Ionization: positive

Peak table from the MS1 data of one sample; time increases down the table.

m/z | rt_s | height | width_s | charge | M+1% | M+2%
496.477 | 1009 | 2.9e1 | 8 | - | - | -
622.426 | 1009 | 2.4e1 | 4 | - | - | -
508.477 | 1009 | 2.2e1 | 6 | - | - | -
667.571 | 1009 | 2.2e1 | 3 | - | - | -
632.601 | 1009 | 6.6e1 | 4 | - | - | -
441.299 | 1009 | 4.7e1 | 8 | - | - | -
588.541 | 1009 | 4.4e1 | 6 | - | - | -
535.488 | 1009 | 3.1e1 | 5 | - | - | -
304.976 | 1009 | 3.0e1 | 15 | - | - | -
538.155 | 1009 | 2.4e1 | 4 | - | - | -
650.655 | 1010 | 7.2e1 | 7 | - | - | -
552.545 | 1010 | 6.3e1 | 11 | - | - | -
265.960 | 1010 | 5.0e1 | 3 | - | - | -
427.279 | 1010 | 3.9e1 | 4 | - | - | -
577.549 | 1010 | 3.8e1 | 8 | - | - | -
703.695 | 1010 | 2.6e1 | 3 | - | - | -
558.494 | 1010 | 2.5e1 | 5 | - | - | -
647.615 | 1010 | 5.2e1 | 13 | - | - | -
567.568 | 1010 | 4.7e1 | 10 | - | - | -
556.573 | 1010 | 3.3e1 | 12 | - | - | -
641.576 | 1010 | 3.3e1 | 4 | - | - | -
684.636 | 1010 | 3.2e1 | 5 | - | - | -
679.689 | 1010 | 3.2e1 | 6 | - | - | -
545.470 | 1010 | 2.4e1 | 4 | - | - | -
621.599 | 1011 | 5.9e1 | 4 | - | - | -
550.526 | 1011 | 5.7e1 | 11 | - | - | -
273.165 | 1011 | 4.2e1 | 5 | - | - | -
704.691 | 1011 | 4.1e1 | 3 | - | - | -
129.989 | 1011 | 3.6e1 | 21 | - | - | -
537.514 | 1011 | 3.3e1 | 32 | - | - | -
646.621 | 1011 | 6.9e1 | 40 | - | - | -
568.571 | 1011 | 6.1e1 | 5 | - | - | -
644.604 | 1011 | 5.9e1 | 15 | - | - | -
610.630 | 1011 | 5.4e1 | 6 | - | - | -
688.655 | 1011 | 5.3e1 | 14 | - | - | -
674.647 | 1011 | 5.3e1 | 4 | - | - | -
554.554 | 1011 | 5.0e1 | 4 | - | - | -
690.675 | 1011 | 4.5e1 | 5 | - | - | -
577.538 | 1011 | 4.5e1 | 5 | - | - | -
682.634 | 1011 | 3.8e1 | 3 | - | - | -
659.613 | 1011 | 3.7e1 | 10 | - | - | -
670.632 | 1011 | 3.4e1 | 6 | - | - | -
668.612 | 1011 | 2.8e1 | 5 | - | - | -
217.106 | 1011 | 2.5e1 | 6 | - | - | -
102.087 | 1011 | 2.3e1 | 9 | - | - | -
186.148 | 1011 | 2.2e1 | 7 | - | - | -
694.673 | 1012 | 6.1e1 | 5 | - | - | -
591.565 | 1012 | 4.5e1 | 14 | - | - | -
706.698 | 1012 | 3.6e1 | 5 | - | - | -
696.657 | 1012 | 3.5e1 | 3 | - | - | -
698.668 | 1012 | 3.3e1 | 5 | - | - | -
601.534 | 1012 | 3.1e1 | 4 | - | - | -
626.651 | 1012 | 2.7e1 | 8 | - | - | -
622.625 | 1012 | 7.4e1 | 9 | - | - | -
582.587 | 1012 | 7.4e1 | 15 | - | - | -
610.619 | 1012 | 6.4e1 | 8 | - | - | -
656.602 | 1012 | 3.7e1 | 5 | - | - | -
720.727 | 1012 | 3.5e1 | 4 | - | - | -
551.533 | 1012 | 3.1e1 | 4 | - | - | -
401.937 | 1012 | 2.1e1 | 3 | - | - | -
594.593 | 1013 | 9.8e1 | 23 | - | - | -
596.608 | 1013 | 7.3e1 | 11 | - | - | -
603.555 | 1013 | 5.2e1 | 18 | - | - | -
524.517 | 1013 | 4.6e1 | 8 | - | - | -
427.289 | 1013 | 4.4e1 | 7 | - | - | -
565.547 | 1013 | 4.3e1 | 9 | - | - | -
659.622 | 1013 | 3.9e1 | 10 | - | - | -
393.304 | 1013 | 3.7e1 | 4 | - | - | -
587.522 | 1013 | 3.7e1 | 12 | - | - | -
718.702 | 1013 | 3.6e1 | 5 | - | - | -
512.514 | 1013 | 3.5e1 | 12 | - | - | -
520.479 | 1013 | 3.2e1 | 6 | - | - | -
549.508 | 1013 | 3.0e1 | 7 | - | - | -
430.913 | 1013 | 2.5e1 | 9 | - | - | -
547.495 | 1013 | 2.3e1 | 8 | - | - | -
619.588 | 1013 | 4.8e1 | 9 | - | - | -
144.986 | 1013 | 4.8e1 | 5 | - | - | -
391.279 | 1013 | 4.7e1 | 9 | - | - | -
524.510 | 1013 | 4.5e1 | 18 | - | - | -
532.474 | 1013 | 4.3e1 | 8 | - | - | -
628.563 | 1013 | 4.1e1 | 3 | - | - | -
716.684 | 1013 | 3.4e1 | 7 | - | - | -
563.533 | 1013 | 2.9e1 | 2 | - | - | -
533.472 | 1013 | 2.8e1 | 10 | - | - | -
608.613 | 1014 | 8.1e1 | 8 | 1 | 59 | -
621.610 | 1014 | 5.2e1 | 9 | - | - | -
643.588 | 1014 | 4.1e1 | 12 | - | - | -
629.569 | 1014 | 3.7e1 | 4 | - | - | -
508.484 | 1014 | 3.7e1 | 8 | - | - | -
601.546 | 1014 | 3.2e1 | 4 | - | - | -
639.661 | 1014 | 2.7e1 | 9 | - | - | -
683.643 | 1014 | 2.5e1 | 6 | - | - | -
265.965 | 1014 | 6.1e1 | 8 | - | - | -
605.573 | 1014 | 5.2e1 | 9 | - | - | -
666.678 | 1014 | 5.0e1 | 6 | - | - | -
692.686 | 1014 | 4.9e1 | 5 | - | - | -
623.625 | 1014 | 4.9e1 | 3 | - | - | -
702.676 | 1014 | 4.5e1 | 5 | - | - | -
615.557 | 1014 | 4.2e1 | 14 | - | - | -
526.533 | 1014 | 4.2e1 | 21 | - | - | -
553.549 | 1014 | 3.6e1 | 7 | - | - | -
599.526 | 1014 | 3.6e1 | 11 | - | - | -
551.527 | 1014 | 3.3e1 | 5 | - | - | -
641.570 | 1014 | 2.8e1 | 4 | - | - | -
487.363 | 1014 | 2.3e1 | 5 | - | - | -
578.568 | 1015 | 7.0e1 | 4 | - | - | -
560.509 | 1015 | 4.1e1 | 23 | - | - | -
673.635 | 1015 | 3.7e1 | 5 | - | - | -
570.592 | 1015 | 3.1e1 | 9 | - | - | -
496.475 | 1015 | 2.8e1 | 5 | - | - | -
494.458 | 1015 | 2.8e1 | 7 | - | - | -
525.503 | 1015 | 2.3e1 | 5 | - | - | -
590.554 | 1015 | 6.6e1 | 3 | - | - | -
158.964 | 1015 | 4.5e1 | 13 | - | - | -
522.500 | 1015 | 3.2e1 | 10 | - | - | -
622.625 | 1016 | 7.5e1 | 3 | - | - | -
660.636 | 1016 | 6.5e1 | 25 | - | - | -
593.570 | 1016 | 5.1e1 | 13 | - | - | -
672.625 | 1016 | 4.2e1 | 7 | - | - | -
567.557 | 1016 | 3.7e1 | 4 | - | - | -
742.696 | 1016 | 3.4e1 | 3 | - | - | -
399.310 | 1016 | 3.1e1 | 4 | - | - | -
182.191 | 1016 | 3.0e1 | 11 | - | - | -
714.682 | 1016 | 2.9e1 | 3 | - | - | -
539.521 | 1016 | 2.8e1 | 4 | - | - | -
564.547 | 1016 | 7.0e1 | 7 | - | - | -
589.538 | 1016 | 4.5e1 | 9 | - | - | -
663.650 | 1016 | 4.4e1 | 4 | - | - | -
597.605 | 1016 | 3.0e1 | 5 | - | - | -
705.725 | 1016 | 2.6e1 | 5 | - | - | -
685.626 | 1016 | 2.5e1 | 8 | - | - | -
542.554 | 1016 | 2.5e1 | 7 | - | - | -
566.561 | 1017 | 7.4e1 | 23 | - | - | -
674.655 | 1017 | 5.3e1 | 3 | - | - | -
617.569 | 1017 | 4.1e1 | 10 | - | - | -
670.626 | 1017 | 3.7e1 | 10 | - | - | -
623.638 | 1017 | 3.2e1 | 6 | - | - | -
573.506 | 1017 | 2.5e1 | 3 | - | - | -
628.574 | 1017 | 3.6e1 | 6 | - | - | -
587.532 | 1017 | 2.9e1 | 8 | - | - | -
932.506 | 1017 | 2.4e1 | 3 | - | - | -
144.983 | 1018 | 7.3e1 | 7 | - | - | -
952.596 | 1018 | 6.3e1 | 4 | - | - | -
975.554 | 1018 | 5.2e1 | 4 | - | - | -
623.519 | 1018 | 2.3e1 | 5 | - | - | -
229.199 | 1019 | 3.8e1 | 5 | - | - | -
249.173 | 1019 | 3.4e1 | 3 | - | - | -
687.657 | 1019 | 2.3e1 | 3 | - | - | -
342.051 | 1019 | 8.8e1 | 3 | - | - | -
614.507 | 1019 | 8.0e1 | 6 | - | - | -
376.320 | 1019 | 8.0e1 | 4 | - | - | -
254.247 | 1019 | 6.8e1 | 4 | - | - | -
282.276 | 1019 | 6.8e1 | 3 | - | - | -
392.315 | 1019 | 6.3e1 | 4 | - | - | -
240.230 | 1019 | 5.7e1 | 3 | - | - | -
341.797 | 1019 | 5.3e1 | 3 | - | - | -
323.325 | 1019 | 5.0e1 | 4 | - | - | -
212.197 | 1019 | 4.8e1 | 3 | - | - | -
976.550 | 1019 | 4.1e1 | 5 | - | - | -
336.324 | 1019 | 3.4e1 | 4 | - | - | -
1897.178 | 1019 | 3.0e1 | 5 | - | - | -
1274.914 | 1020 | 8.5e1 | 5 | - | - | -
284.181 | 1020 | 6.6e1 | 6 | - | - | -
198.184 | 1020 | 4.2e1 | 3 | - | - | -
175.150 | 1020 | 3.4e1 | 4 | - | - | -
431.319 | 1020 | 3.2e1 | 3 | - | - | -
629.556 | 1020 | 2.9e1 | 3 | - | - | -
1896.096 | 1020 | 2.5e1 | 4 | - | - | -
391.293 | 1020 | 2.2e1 | 4 | - | - | -
267.177 | 1020 | 4.1e1 | 3 | - | - | -
821.534 | 1020 | 3.5e1 | 4 | - | - | -
963.608 | 1020 | 3.2e1 | 5 | - | - | -
393.308 | 1020 | 3.0e1 | 3 | - | - | -
193.160 | 1021 | 4.8e1 | 3 | - | - | -
211.171 | 1021 | 3.2e1 | 3 | - | - | -
1066.562 | 1021 | 5.1e1 | 6 | 1 | 66 | -
1127.460 | 1021 | 2.4e1 | 4 | - | - | -
599.511 | 1021 | 2.2e1 | 5 | - | - | -
414.268 | 1022 | 2.6e1 | 6 | - | - | -
1095.530 | 1022 | 2.5e1 | 7 | - | - | -
1021.618 | 1022 | 2.5e1 | 5 | - | - | -
1024.661 | 1022 | 2.3e1 | 7 | - | - | -
650.653 | 1022 | 7.5e1 | 7 | - | - | -
646.624 | 1022 | 5.9e1 | 5 | - | - | -
593.398 | 1022 | 3.7e1 | 9 | - | - | -
587.517 | 1022 | 3.4e1 | 5 | - | - | -
537.506 | 1022 | 3.0e1 | 4 | - | - | -
624.633 | 1023 | 7.3e1 | 6 | - | - | -
928.547 | 1023 | 4.2e1 | 5 | - | - | -
539.535 | 1023 | 3.7e1 | 8 | - | - | -
639.658 | 1023 | 2.9e1 | 4 | - | - | -
609.602 | 1023 | 6.4e1 | 3 | - | - | -
637.628 | 1023 | 6.1e1 | 4 | - | - | -
915.452 | 1023 | 5.2e1 | 3 | - | - | -
680.689 | 1023 | 4.7e1 | 7 | - | - | -
645.602 | 1023 | 4.6e1 | 7 | - | - | -
553.552 | 1023 | 4.1e1 | 4 | - | - | -
714.670 | 1023 | 3.5e1 | 4 | - | - | -
583.596 | 1023 | 3.3e1 | 5 | - | - | -
618.587 | 1024 | 9.1e1 | 5 | - | - | -
